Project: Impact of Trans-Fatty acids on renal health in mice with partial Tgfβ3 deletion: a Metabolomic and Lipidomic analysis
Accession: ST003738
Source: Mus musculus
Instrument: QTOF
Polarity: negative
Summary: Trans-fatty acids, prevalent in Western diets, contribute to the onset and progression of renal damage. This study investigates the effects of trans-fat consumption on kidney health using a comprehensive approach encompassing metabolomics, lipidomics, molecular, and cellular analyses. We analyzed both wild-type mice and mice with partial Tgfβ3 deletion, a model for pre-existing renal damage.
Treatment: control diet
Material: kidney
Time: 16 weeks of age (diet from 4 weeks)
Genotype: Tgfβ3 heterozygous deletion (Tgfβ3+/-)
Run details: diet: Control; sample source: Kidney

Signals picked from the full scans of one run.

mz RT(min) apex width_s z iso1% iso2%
623.217 4.60 1.6e3 50 - - -
146.958 4.63 1.0e3 13 - - -
912.524 4.63 9.0e2 14 - - -
449.972 4.65 1.1e3 27 - - -
248.964 4.66 9.6e2 17 - - -
301.932 4.68 9.9e2 15 - - -
630.378 4.70 2.2e3 20 1 48 -
502.223 4.71 2.7e3 10 1 28 -
429.048 4.71 1.8e3 25 - - -
129.976 4.71 1.1e3 24 - - -
532.303 4.71 1.0e3 8 - - -
447.976 4.73 2.7e3 22 1 33 -
375.951 4.73 2.5e3 22 1 36 19
328.957 4.73 2.3e3 21 1 37 58
241.059 4.73 1.0e3 83 - - -
256.011 4.73 9.2e2 25 - - -
352.862 4.75 1.3e3 43 - - -
356.030 4.76 1.9e3 26 - - -
331.027 4.76 1.0e3 26 - - -
718.428 4.76 9.9e2 33 - - -
534.021 4.80 1.3e3 15 - - -
466.328 4.80 1.2e3 23 - - -
471.332 4.80 1.1e3 15 - - -
451.283 4.83 2.9e3 23 1 24 -
644.393 4.83 1.7e3 10 1 43 -
916.552 4.83 1.2e3 124 - - -
180.900 4.83 9.5e2 25 - - -
716.415 4.85 9.7e2 19 - - -
419.245 4.86 9.0e2 17 - - -
489.248 4.88 1.2e3 17 - - -
589.106 4.88 9.2e2 16 - - -
518.199 4.90 1.4e3 13 - - -
448.169 4.91 3.1e3 9 1 31 50
620.232 4.91 3.0e3 13 1 44 -
486.229 4.91 2.8e3 7 1 27 -
417.150 4.91 2.7e3 9 - - -
462.149 4.91 2.4e3 8 1 27 41
708.427 4.91 2.4e3 7 - - -
444.181 4.91 2.3e3 10 1 31 30
481.221 4.91 2.2e3 11 - - -
